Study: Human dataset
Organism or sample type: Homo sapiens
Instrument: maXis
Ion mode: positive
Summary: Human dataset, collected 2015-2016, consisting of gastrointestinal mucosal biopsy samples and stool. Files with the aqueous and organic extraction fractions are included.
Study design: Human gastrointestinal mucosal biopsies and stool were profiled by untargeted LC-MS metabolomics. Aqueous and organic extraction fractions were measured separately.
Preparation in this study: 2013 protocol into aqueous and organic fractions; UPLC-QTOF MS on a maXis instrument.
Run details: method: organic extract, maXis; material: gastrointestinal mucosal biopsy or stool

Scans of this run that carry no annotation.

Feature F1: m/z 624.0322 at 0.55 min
393.969 <3> / 455.985 <3> / 475.991 <3> / 477.987 <5> / 540.004 <11> / 558.014 <4> / 622.029 <100> / 624.031 <3>

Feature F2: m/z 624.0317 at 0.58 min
393.970 <3> / 415.971 <2> / 455.985 <3> / 475.992 <3> / 477.988 <4> / 540.004 <12> / 558.015 <4> / 622.029 <100> /
624.031 <2>

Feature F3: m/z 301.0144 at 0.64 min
107.060 <14> / 108.068 <26> / 159.078 <5> / 169.062 <4> / 184.077 <4> / 185.081 <48> / 186.089 <100> / 187.092 <10> /
204.031 <16> / 206.028 <4> / 219.041 <8> / 221.057 <44> / 222.062 <7> / 223.055 <24>

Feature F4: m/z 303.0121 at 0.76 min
107.060 <13> / 108.067 <32> / 109.072 <5> / 169.061 <14> / 184.073 <9> / 185.082 <54> / 186.089 <100> / 187.092 <14> /
204.031 <18> / 206.028 <17> / 219.041 <15> / 221.058 <58> / 222.059 <11> / 223.054 <26>

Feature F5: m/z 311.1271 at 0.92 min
114.091 <36> / 150.057 <25> / 152.038 <36> / 159.061 <47> / 170.049 <35> / 186.021 <24> / 188.059 <18> / 198.045 <100> /
198.093 <51> / 216.054 <93> / 234.064 <30> / 281.093 <25> / 282.100 <15> / 299.105 <64>

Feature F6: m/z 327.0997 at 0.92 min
96.080 <8> / 168.010 <14> / 168.031 <7> / 170.026 <100> / 186.021 <37> / 188.036 <59> / 196.016 <8> / 204.033 <11> /
214.015 <31> / 232.026 <19> / 281.093 <36> / 298.106 <7> / 299.104 <93> / 300.105 <9>

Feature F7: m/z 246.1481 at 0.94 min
96.082 <9> / 114.091 <22> / 133.063 <24> / 136.073 <93> / 142.070 <51> / 150.019 <8> / 151.075 <100> / 152.038 <29> /
153.042 <8> / 160.080 <34> / 170.048 <70> / 188.058 <47> / 199.115 <9> / 206.070 <12>

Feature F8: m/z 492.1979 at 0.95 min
172.045 <100> / 190.054 <94> / 208.065 <67> / 209.067 <17> / 265.122 <23> / 266.030 <41> / 283.132 <56> / 284.040 <61> /
285.128 <86> / 301.142 <31> / 302.052 <75> / 303.138 <89> / 379.114 <58> / 397.124 <25>

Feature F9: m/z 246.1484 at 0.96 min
96.080 <14> / 114.092 <30> / 133.064 <14> / 136.073 <80> / 142.070 <34> / 151.075 <100> / 152.038 <59> / 160.081 <56> /
170.048 <60> / 172.044 <7> / 188.059 <42> / 199.112 <10> / 206.070 <10> / 207.074 <8>

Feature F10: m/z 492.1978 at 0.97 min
152.038 <15> / 172.045 <100> / 190.055 <84> / 208.066 <62> / 265.121 <26> / 266.031 <25> / 283.131 <62> / 284.041 <49> /
285.128 <60> / 301.144 <24> / 302.051 <44> / 303.138 <62> / 379.113 <52> / 397.127 <36>

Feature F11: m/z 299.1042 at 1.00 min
110.074 <26> / 114.090 <27> / 136.063 <14> / 136.969 <13> / 142.070 <47> / 143.118 <16> / 151.075 <100> / 152.038 <15> /
160.080 <28> / 170.045 <18> / 202.999 <14> / 281.092 <15> / 283.130 <15> / 299.106 <21>

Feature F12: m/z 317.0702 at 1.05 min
114.089 <25> / 136.070 <27> / 146.058 <78> / 159.061 <50> / 188.034 <21> / 188.070 <92> / 192.083 <24> / 203.987 <41> /
205.985 <20> / 206.093 <21> / 221.997 <100> / 223.993 <21> / 287.156 <20> / 307.110 <26>

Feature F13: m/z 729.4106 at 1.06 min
185.165 <9> / 213.162 <22> / 262.139 <17> / 284.123 <19> / 300.189 <23> / 333.175 <14> / 353.144 <9> / 371.153 <17> /
412.217 <14> / 430.230 <68> / 431.231 <17> / 517.265 <20> / 518.259 <10> / 729.409 <100>

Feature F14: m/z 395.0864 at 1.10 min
136.075 <33> / 172.042 <20> / 188.018 <39> / 205.040 <21> / 206.027 <38> / 281.095 <58> / 283.134 <16> / 284.870 <14> /
299.105 <100> / 300.109 <18> / 303.124 <15> / 311.175 <17> / 329.176 <14> / 347.190 <16>

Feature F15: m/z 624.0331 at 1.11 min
331.952 <2> / 393.969 <3> / 413.975 <2> / 415.972 <3> / 455.986 <3> / 475.991 <3> / 477.987 <6> / 540.004 <15> /
558.015 <5> / 622.029 <100> / 624.032 <3>

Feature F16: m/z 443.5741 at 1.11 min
170.026 <30> / 171.030 <22> / 214.014 <60> / 215.016 <31> / 216.014 <21> / 232.025 <28> / 233.029 <49> / 281.093 <35> /
282.094 <45> / 283.095 <43> / 299.102 <75> / 300.107 <100> / 301.106 <61> / 328.104 <22>

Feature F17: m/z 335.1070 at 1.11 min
96.083 <19> / 112.056 <13> / 197.082 <13> / 212.042 <22> / 222.024 <16> / 223.093 <13> / 239.047 <12> / 289.100 <27> /
290.104 <27> / 305.122 <29> / 306.118 <19> / 307.114 <100> / 308.119 <21> / 335.104 <18>

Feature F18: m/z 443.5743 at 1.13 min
170.027 <17> / 214.017 <19> / 232.028 <27> / 233.031 <19> / 253.084 <14> / 281.093 <29> / 282.095 <25> / 283.094 <41> /
284.092 <23> / 285.089 <27> / 299.103 <55> / 300.107 <100> / 301.105 <48> / 303.098 <25>

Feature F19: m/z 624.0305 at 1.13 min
393.969 <3> / 413.976 <3> / 415.971 <2> / 455.985 <3> / 475.991 <3> / 477.988 <5> / 540.005 <12> / 558.016 <5> /
622.029 <100> / 624.033 <3>

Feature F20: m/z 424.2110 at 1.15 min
152.038 <5> / 170.048 <11> / 188.059 <7> / 198.044 <100> / 199.046 <7> / 200.043 <3> / 206.069 <3> / 216.054 <94> /
217.058 <8> / 234.064 <35> / 235.068 <3> / 311.127 <24> / 312.128 <4> / 329.137 <7>

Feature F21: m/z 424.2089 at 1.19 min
152.038 <5> / 170.048 <8> / 188.061 <6> / 198.043 <95> / 199.045 <7> / 206.069 <3> / 216.054 <100> / 216.101 <3> /
217.057 <8> / 234.065 <37> / 235.066 <5> / 283.135 <5> / 311.127 <24> / 329.138 <7>

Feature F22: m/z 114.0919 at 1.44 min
94.062 <9> / 96.082 <9> / 96.102 <10> / 97.066 <16> / 97.089 <10> / 114.092 <100>

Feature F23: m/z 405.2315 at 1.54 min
116.066 <15> / 120.082 <13> / 129.103 <15> / 159.089 <18> / 170.047 <15> / 173.128 <100> / 175.119 <13> / 197.128 <22> /
201.127 <20> / 202.131 <12> / 209.123 <17> / 245.088 <14> / 254.107 <13> / 303.798 <13>

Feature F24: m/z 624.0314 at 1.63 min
393.969 <3> / 455.985 <2> / 475.992 <3> / 477.987 <5> / 540.004 <12> / 558.014 <4> / 622.029 <100> / 624.030 <2>

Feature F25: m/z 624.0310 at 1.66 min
393.969 <4> / 413.975 <2> / 455.986 <3> / 475.992 <3> / 477.988 <5> / 540.005 <12> / 558.016 <4> / 622.029 <100> /
624.033 <3>

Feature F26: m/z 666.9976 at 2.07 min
86.067 <11> / 95.026 <13> / 152.054 <17> / 261.079 <13> / 266.908 <11> / 289.056 <11> / 331.209 <11> / 343.100 <11> /
344.896 <11> / 456.236 <13> / 594.820 <12> / 602.021 <13> / 622.025 <100> / 623.023 <13>

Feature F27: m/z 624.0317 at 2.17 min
331.953 <2> / 393.970 <3> / 413.975 <3> / 455.986 <3> / 475.991 <3> / 477.987 <5> / 540.004 <13> / 558.013 <4> /
622.028 <100> / 624.030 <2>

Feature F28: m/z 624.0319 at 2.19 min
393.969 <3> / 413.975 <2> / 455.986 <2> / 475.992 <4> / 477.987 <5> / 540.004 <12> / 558.013 <4> / 622.028 <100> /
624.031 <2>

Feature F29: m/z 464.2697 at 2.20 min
126.091 <61> / 129.104 <25> / 143.116 <100> / 145.057 <25> / 152.058 <44> / 155.084 <26> / 158.093 <27> / 171.113 <44> /
175.121 <44> / 213.132 <28> / 224.108 <26> / 229.135 <27> / 294.138 <25> / 328.197 <36>

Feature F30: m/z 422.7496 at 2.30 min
102.053 <43> / 110.069 <33> / 112.084 <43> / 129.100 <39> / 147.110 <57> / 162.020 <41> / 169.132 <27> / 179.045 <45> /
211.153 <87> / 244.158 <100> / 313.194 <42> / 329.224 <36> / 339.207 <30> / 357.217 <72>

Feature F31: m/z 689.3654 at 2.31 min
130.054 <43> / 169.094 <100> / 183.072 <68> / 200.099 <70> / 213.084 <37> / 240.129 <60> / 244.161 <49> / 271.136 <67> /
297.149 <49> / 342.123 <53> / 413.161 <39> / 479.249 <37> / 483.263 <39> / 611.335 <37>

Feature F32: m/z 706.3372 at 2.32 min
105.066 <29> / 129.099 <42> / 169.129 <22> / 211.139 <20> / 216.092 <100> / 233.119 <19> / 285.118 <22> / 296.146 <26> /
344.148 <29> / 515.668 <24> / 575.279 <22> / 590.307 <25> / 627.272 <26> / 703.381 <24>

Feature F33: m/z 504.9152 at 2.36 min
110.065 <21> / 129.097 <100> / 136.072 <27> / 141.097 <32> / 147.109 <36> / 169.089 <38> / 183.141 <38> / 187.139 <35> /
195.069 <32> / 216.125 <28> / 232.132 <23> / 240.126 <35> / 258.132 <43> / 308.149 <25>

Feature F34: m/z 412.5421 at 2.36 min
129.098 <32> / 136.070 <100> / 147.107 <23> / 155.111 <28> / 185.119 <14> / 187.101 <25> / 193.090 <41> / 215.092 <13> /
221.083 <14> / 256.155 <16> / 258.135 <24> / 279.087 <14> / 336.105 <15> / 384.242 <20>

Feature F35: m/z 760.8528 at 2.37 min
169.090 <37> / 213.079 <26> / 240.125 <37> / 241.072 <22> / 311.160 <16> / 342.115 <100> / 343.118 <15> / 360.125 <26> /
413.151 <53> / 431.160 <28> / 444.227 <28> / 541.277 <25> / 545.775 <17> / 612.311 <21>

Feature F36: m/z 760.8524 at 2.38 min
141.097 <14> / 169.090 <41> / 213.078 <26> / 240.125 <41> / 241.071 <27> / 259.081 <16> / 342.115 <100> / 343.118 <15> /
360.125 <24> / 408.206 <15> / 413.149 <44> / 431.158 <16> / 444.226 <34> / 612.310 <26>

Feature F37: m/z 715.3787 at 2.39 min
101.067 <10> / 120.076 <9> / 129.097 <15> / 141.096 <7> / 175.113 <23> / 197.118 <9> / 201.115 <22> / 229.113 <8> /
242.139 <13> / 244.156 <7> / 357.163 <13> / 397.175 <7> / 600.357 <11> / 715.379 <100>

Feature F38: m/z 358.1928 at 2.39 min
116.066 <21> / 129.059 <20> / 141.096 <33> / 147.106 <18> / 156.096 <38> / 157.096 <18> / 158.087 <30> / 167.085 <17> /
175.111 <69> / 197.119 <44> / 201.115 <100> / 214.145 <24> / 229.119 <25> / 246.145 <23>

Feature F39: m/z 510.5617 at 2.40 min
110.067 <66> / 136.071 <100> / 173.084 <27> / 175.112 <50> / 181.101 <18> / 201.079 <23> / 209.094 <25> / 266.113 <31> /
269.113 <18> / 304.148 <26> / 337.183 <26> / 365.177 <21> / 417.228 <29> / 488.261 <45>

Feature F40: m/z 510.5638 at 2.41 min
102.051 <19> / 110.067 <82> / 136.071 <100> / 175.112 <63> / 181.100 <19> / 201.079 <28> / 209.094 <29> / 266.113 <29> /
287.122 <21> / 304.150 <21> / 337.185 <20> / 365.177 <22> / 417.227 <24> / 488.262 <45>

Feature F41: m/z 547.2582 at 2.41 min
129.096 <18> / 136.070 <50> / 147.107 <12> / 157.127 <100> / 158.131 <13> / 185.121 <81> / 187.098 <13> / 193.088 <13> /
256.156 <31> / 258.134 <14> / 276.145 <20> / 278.101 <13> / 279.085 <18> / 393.123 <22>

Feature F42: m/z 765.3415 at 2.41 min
110.067 <100> / 175.112 <62> / 181.102 <41> / 209.094 <84> / 238.122 <29> / 266.116 <31> / 337.183 <76> / 365.177 <75> /
408.218 <67> / 436.211 <41> / 651.781 <32> / 687.798 <34> / 756.340 <27> / 765.342 <77>

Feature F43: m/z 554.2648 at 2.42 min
115.083 <10> / 136.070 <23> / 143.076 <23> / 157.127 <100> / 158.130 <10> / 185.121 <78> / 193.089 <16> / 256.155 <34> /
258.133 <19> / 276.145 <15> / 279.085 <13> / 336.105 <25> / 407.139 <17> / 490.231 <10>

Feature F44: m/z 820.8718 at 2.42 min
102.051 <17> / 141.096 <14> / 213.077 <21> / 259.081 <21> / 298.126 <17> / 316.098 <19> / 332.130 <18> / 342.115 <100> /
343.118 <22> / 360.125 <24> / 413.150 <38> / 472.256 <26> / 605.794 <14> / 640.344 <32>

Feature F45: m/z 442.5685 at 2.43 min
129.096 <100> / 141.096 <30> / 143.038 <25> / 143.111 <37> / 158.085 <29> / 169.089 <58> / 175.110 <61> / 185.047 <66> /
195.030 <27> / 230.066 <40> / 230.138 <23> / 298.124 <28> / 359.222 <22> / 439.244 <26>

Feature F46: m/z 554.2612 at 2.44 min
136.069 <32> / 143.075 <19> / 147.106 <12> / 157.126 <100> / 158.129 <9> / 185.119 <68> / 193.088 <13> / 221.081 <13> /
256.153 <26> / 258.133 <19> / 276.140 <10> / 279.083 <14> / 336.102 <26> / 407.135 <18>

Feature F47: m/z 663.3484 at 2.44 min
129.096 <10> / 175.110 <17> / 185.046 <10> / 202.072 <18> / 212.056 <9> / 213.039 <12> / 230.066 <100> / 230.137 <9> /
231.068 <9> / 299.155 <8> / 343.143 <13> / 439.245 <11> / 456.269 <30> / 663.349 <23>

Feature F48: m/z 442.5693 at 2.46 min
129.096 <100> / 141.096 <41> / 143.111 <48> / 168.069 <27> / 169.090 <65> / 175.111 <58> / 185.047 <64> / 195.030 <29> /
202.073 <28> / 230.066 <37> / 271.163 <27> / 280.116 <25> / 359.222 <26> / 439.246 <25>

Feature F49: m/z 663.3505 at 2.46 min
120.075 <23> / 129.098 <22> / 175.109 <19> / 185.048 <18> / 186.077 <12> / 202.072 <19> / 213.040 <31> / 230.067 <100> /
315.152 <14> / 343.148 <19> / 439.247 <18> / 456.269 <32> / 584.363 <13> / 663.353 <31>

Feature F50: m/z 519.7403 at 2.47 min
110.066 <27> / 129.095 <100> / 133.055 <21> / 141.060 <25> / 153.058 <20> / 157.099 <17> / 165.095 <18> / 171.065 <18> /
187.098 <25> / 198.079 <26> / 211.142 <23> / 228.168 <19> / 263.127 <27> / 371.223 <18>

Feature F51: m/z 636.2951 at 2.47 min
101.064 <16> / 127.081 <31> / 129.096 <28> / 155.075 <22> / 175.110 <18> / 197.116 <19> / 203.093 <100> / 213.079 <19> /
226.111 <20> / 239.088 <17> / 244.155 <22> / 256.151 <33> / 329.142 <16> / 363.167 <17>

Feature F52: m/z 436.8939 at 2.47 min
102.051 <41> / 120.078 <43> / 129.097 <78> / 130.083 <49> / 147.105 <41> / 155.072 <54> / 167.075 <53> / 185.157 <50> /
199.102 <77> / 227.091 <100> / 229.146 <49> / 258.087 <49> / 263.126 <42> / 329.167 <41>

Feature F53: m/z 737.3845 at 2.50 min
129.102 <75> / 147.109 <19> / 167.078 <19> / 186.123 <26> / 201.123 <20> / 244.161 <100> / 245.163 <25> / 301.147 <42> /
414.230 <72> / 587.225 <21> / 622.015 <23> / 718.311 <18> / 729.365 <22> / 737.389 <50>

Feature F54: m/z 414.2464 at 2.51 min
129.100 <32> / 156.110 <27> / 157.095 <34> / 158.089 <36> / 167.079 <36> / 173.126 <51> / 175.116 <81> / 181.094 <24> /
184.071 <44> / 185.088 <65> / 199.177 <100> / 215.136 <27> / 288.198 <25> / 375.226 <23>

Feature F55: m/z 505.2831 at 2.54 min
126.048 <46> / 129.096 <48> / 147.108 <72> / 155.075 <65> / 170.083 <59> / 171.069 <48> / 180.068 <38> / 188.094 <50> /
198.078 <100> / 216.086 <50> / 268.154 <74> / 311.194 <52> / 339.186 <80> / 436.236 <48>

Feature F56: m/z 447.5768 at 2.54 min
115.080 <33> / 120.076 <100> / 129.097 <80> / 144.073 <31> / 147.106 <49> / 159.086 <92> / 169.089 <36> / 169.125 <32> /
175.111 <49> / 201.113 <57> / 215.129 <38> / 217.067 <34> / 259.095 <51> / 358.190 <93>

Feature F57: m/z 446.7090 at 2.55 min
110.066 <27> / 120.076 <100> / 129.097 <62> / 144.074 <30> / 147.106 <42> / 159.085 <78> / 169.089 <37> / 169.127 <29> /
175.111 <45> / 215.131 <25> / 217.070 <28> / 259.096 <44> / 358.193 <68> / 434.186 <22>

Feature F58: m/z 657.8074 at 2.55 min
120.075 <36> / 142.114 <36> / 147.108 <39> / 167.074 <38> / 173.084 <53> / 173.122 <49> / 201.114 <62> / 212.094 <100> /
214.111 <51> / 227.091 <60> / 261.145 <38> / 288.141 <67> / 550.747 <44> / 614.199 <41>

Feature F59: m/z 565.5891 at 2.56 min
102.054 <17> / 129.100 <100> / 147.109 <19> / 185.088 <19> / 201.081 <15> / 213.082 <40> / 215.133 <36> / 226.113 <34> /
240.128 <36> / 244.124 <16> / 262.133 <23> / 344.117 <17> / 409.198 <18> / 537.287 <12>

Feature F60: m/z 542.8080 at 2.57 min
141.099 <23> / 155.078 <14> / 169.093 <76> / 171.109 <14> / 175.114 <33> / 199.101 <26> / 199.175 <100> / 227.169 <57> /
268.159 <27> / 270.137 <21> / 379.204 <25> / 379.706 <18> / 429.729 <18> / 490.249 <27>

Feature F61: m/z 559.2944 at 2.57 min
101.070 <21> / 129.100 <18> / 183.146 <11> / 185.085 <11> / 196.139 <13> / 197.124 <28> / 201.118 <100> / 202.122 <12> /
214.149 <17> / 224.134 <11> / 229.113 <39> / 246.140 <13> / 313.177 <14> / 357.167 <27>

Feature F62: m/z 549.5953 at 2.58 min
102.054 <46> / 110.068 <65> / 116.068 <33> / 120.078 <62> / 129.101 <31> / 136.072 <80> / 141.062 <44> / 159.073 <68> /
175.114 <100> / 183.142 <31> / 203.102 <40> / 226.113 <53> / 235.138 <31> / 325.180 <34>

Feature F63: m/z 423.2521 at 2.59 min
117.065 <15> / 129.101 <39> / 130.084 <27> / 145.059 <20> / 147.110 <42> / 157.131 <22> / 173.126 <100> / 185.126 <29> /
201.120 <91> / 244.124 <21> / 260.193 <30> / 272.156 <85> / 331.227 <19> / 343.192 <23>

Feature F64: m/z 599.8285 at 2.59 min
127.085 <67> / 141.063 <30> / 147.111 <33> / 155.079 <76> / 169.131 <41> / 197.125 <31> / 198.084 <44> / 217.078 <38> /
248.156 <78> / 330.160 <47> / 413.195 <49> / 492.284 <100> / 492.786 <60> / 526.277 <47>

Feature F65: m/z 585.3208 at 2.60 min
129.100 <87> / 143.043 <13> / 169.095 <24> / 171.108 <12> / 185.053 <25> / 200.135 <12> / 202.078 <24> / 213.047 <25> /
230.073 <100> / 230.145 <28> / 231.075 <15> / 298.133 <23> / 299.167 <16> / 300.186 <46>

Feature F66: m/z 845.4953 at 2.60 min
129.102 <7> / 244.125 <15> / 331.228 <14> / 400.214 <6> / 402.264 <15> / 426.229 <9> / 444.233 <8> / 469.235 <6> /
487.240 <6> / 497.265 <9> / 515.270 <12> / 568.305 <7> / 586.311 <13> / 845.495 <100>

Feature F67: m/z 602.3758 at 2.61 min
127.085 <63> / 141.063 <32> / 147.111 <33> / 155.079 <58> / 169.130 <49> / 197.124 <31> / 198.084 <41> / 217.078 <40> /
248.156 <100> / 330.159 <47> / 413.196 <63> / 492.283 <61> / 492.783 <26> / 526.277 <44>

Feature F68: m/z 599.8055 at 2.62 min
127.080 <91> / 129.095 <46> / 147.105 <44> / 155.072 <83> / 169.124 <74> / 197.118 <72> / 198.075 <68> / 217.070 <76> /
248.146 <100> / 330.146 <54> / 413.180 <88> / 492.264 <83> / 492.764 <61> / 526.255 <58>

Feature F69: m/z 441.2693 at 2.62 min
131.111 <14> / 143.110 <23> / 147.104 <24> / 155.073 <19> / 171.103 <29> / 172.098 <14> / 182.081 <17> / 200.091 <31> /
226.143 <13> / 242.136 <27> / 244.152 <100> / 245.154 <15> / 284.180 <16> / 299.154 <29>

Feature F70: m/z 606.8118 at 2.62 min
127.080 <99> / 136.068 <70> / 141.094 <31> / 145.089 <62> / 155.073 <96> / 173.080 <30> / 197.117 <48> / 212.091 <39> /
217.072 <40> / 248.148 <60> / 330.147 <35> / 413.180 <42> / 492.262 <100> / 526.259 <43>

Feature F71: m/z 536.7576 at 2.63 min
129.095 <64> / 147.105 <88> / 159.083 <66> / 167.072 <34> / 173.118 <38> / 199.096 <88> / 227.089 <100> / 230.102 <34> /
244.151 <56> / 246.169 <50> / 288.120 <35> / 347.208 <43> / 413.161 <43> / 487.223 <60>

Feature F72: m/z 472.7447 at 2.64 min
120.074 <20> / 143.110 <23> / 158.084 <16> / 169.124 <56> / 175.109 <33> / 197.117 <23> / 215.102 <19> / 231.100 <29> /
232.126 <18> / 242.136 <26> / 248.124 <15> / 411.212 <22> / 428.237 <100> / 429.240 <18>

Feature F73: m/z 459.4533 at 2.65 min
110.066 <100> / 120.074 <35> / 130.079 <17> / 136.068 <86> / 147.104 <18> / 166.051 <24> / 174.083 <13> / 192.092 <11> /
193.086 <10> / 207.113 <10> / 235.105 <41> / 237.109 <42> / 257.124 <15> / 285.119 <14>

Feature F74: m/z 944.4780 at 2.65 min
129.094 <4> / 169.120 <3> / 175.110 <5> / 197.117 <3> / 204.074 <3> / 242.133 <4> / 299.151 <3> / 369.209 <3> /
370.186 <3> / 411.209 <7> / 428.233 <4> / 515.259 <3> / 712.343 <3> / 944.478 <100>

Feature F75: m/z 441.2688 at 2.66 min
129.094 <52> / 130.078 <42> / 147.104 <70> / 157.124 <39> / 172.061 <75> / 173.118 <89> / 185.118 <37> / 201.112 <83> /
223.094 <32> / 226.105 <45> / 260.180 <70> / 272.144 <100> / 343.178 <40> / 402.247 <36>

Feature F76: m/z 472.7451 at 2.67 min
101.065 <23> / 120.075 <35> / 143.110 <36> / 158.084 <25> / 169.124 <72> / 173.118 <22> / 175.111 <47> / 197.118 <42> /
231.099 <38> / 232.126 <27> / 242.136 <37> / 411.213 <27> / 428.237 <100> / 429.243 <32>

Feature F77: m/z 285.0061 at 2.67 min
92.045 <14> / 108.039 <90> / 109.042 <6> / 130.010 <14> / 132.007 <4> / 156.003 <100> / 157.006 <5> / 157.999 <4>

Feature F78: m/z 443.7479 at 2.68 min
129.096 <40> / 130.080 <31> / 144.070 <42> / 147.105 <71> / 172.062 <58> / 173.119 <81> / 201.113 <100> / 223.095 <35> /
240.119 <60> / 260.182 <44> / 272.146 <68> / 331.217 <36> / 343.177 <39> / 402.249 <31>

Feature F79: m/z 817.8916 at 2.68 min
169.089 <24> / 211.132 <40> / 241.067 <28> / 282.165 <27> / 285.004 <22> / 316.100 <29> / 342.112 <100> / 413.142 <61> /
414.150 <21> / 431.156 <26> / 444.222 <21> / 603.317 <24> / 612.300 <24> / 613.309 <24>

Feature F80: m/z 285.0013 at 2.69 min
92.043 <14> / 108.038 <100> / 109.040 <7> / 130.008 <13> / 132.005 <4> / 156.001 <91> / 157.002 <5> / 157.996 <3>

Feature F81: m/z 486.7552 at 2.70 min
129.092 <57> / 136.067 <52> / 143.072 <58> / 147.101 <64> / 155.999 <98> / 197.116 <76> / 201.108 <58> / 215.125 <62> /
216.117 <61> / 229.138 <83> / 234.128 <98> / 242.131 <62> / 258.090 <100> / 371.165 <78>

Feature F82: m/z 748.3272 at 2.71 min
110.065 <17> / 129.094 <16> / 155.073 <14> / 156.000 <18> / 172.095 <24> / 185.077 <22> / 203.087 <100> / 204.093 <18> /
226.101 <24> / 283.121 <23> / 285.001 <15> / 318.105 <21> / 564.234 <22> / 745.362 <15>

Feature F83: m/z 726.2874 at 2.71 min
120.072 <49> / 129.092 <100> / 147.104 <25> / 197.111 <29> / 201.107 <27> / 213.071 <36> / 219.113 <25> / 226.103 <43> /
240.116 <54> / 242.131 <26> / 244.111 <33> / 284.997 <83> / 443.194 <27> / 544.170 <32>

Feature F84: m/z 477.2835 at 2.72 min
129.096 <12> / 147.106 <14> / 155.074 <56> / 199.171 <97> / 200.174 <11> / 218.139 <21> / 227.164 <45> / 256.117 <15> /
284.111 <100> / 285.112 <13> / 300.140 <11> / 331.218 <13> / 369.195 <16> / 397.189 <31>

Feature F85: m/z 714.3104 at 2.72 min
120.075 <51> / 136.069 <45> / 177.093 <22> / 187.134 <100> / 205.087 <45> / 215.128 <58> / 221.079 <20> / 280.114 <31> /
289.174 <12> / 337.133 <12> / 340.148 <12> / 378.182 <12> / 435.201 <15> / 500.190 <26>

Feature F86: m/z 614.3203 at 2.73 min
108.037 <10> / 137.050 <21> / 147.106 <13> / 156.004 <18> / 181.073 <9> / 183.054 <19> / 197.069 <11> / 215.127 <9> /
255.108 <42> / 285.006 <25> / 325.148 <9> / 329.141 <100> / 330.144 <38> / 331.148 <9>

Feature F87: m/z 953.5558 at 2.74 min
227.165 <8> / 284.110 <16> / 285.113 <6> / 331.217 <5> / 369.194 <4> / 397.188 <18> / 398.188 <5> / 468.221 <7> /
510.264 <5> / 614.319 <40> / 615.323 <16> / 616.326 <4> / 727.395 <7> / 953.555 <100>

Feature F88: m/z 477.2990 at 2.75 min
129.101 <13> / 147.111 <16> / 155.080 <57> / 199.178 <100> / 218.147 <23> / 227.172 <48> / 256.126 <17> / 284.120 <92> /
285.123 <12> / 307.675 <12> / 331.228 <15> / 369.208 <15> / 397.201 <30> / 468.237 <11>

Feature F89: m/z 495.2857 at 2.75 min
120.080 <100> / 121.082 <13> / 169.094 <14> / 175.116 <44> / 186.122 <19> / 215.135 <21> / 219.146 <57> / 220.149 <12> /
233.162 <18> / 243.131 <22> / 244.090 <23> / 247.140 <16> / 271.173 <14> / 357.172 <27>

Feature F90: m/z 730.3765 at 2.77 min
141.100 <79> / 147.111 <46> / 169.095 <97> / 183.147 <91> / 211.140 <82> / 240.130 <100> / 246.179 <47> / 282.176 <68> /
297.151 <83> / 347.223 <33> / 353.212 <33> / 396.216 <37> / 418.260 <37> / 730.375 <44>

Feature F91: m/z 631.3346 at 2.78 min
110.070 <66> / 129.100 <38> / 136.074 <34> / 157.131 <100> / 159.075 <74> / 173.124 <66> / 185.125 <42> / 201.119 <50> /
218.146 <32> / 230.111 <37> / 242.150 <33> / 255.117 <39> / 338.143 <38> / 412.214 <33>
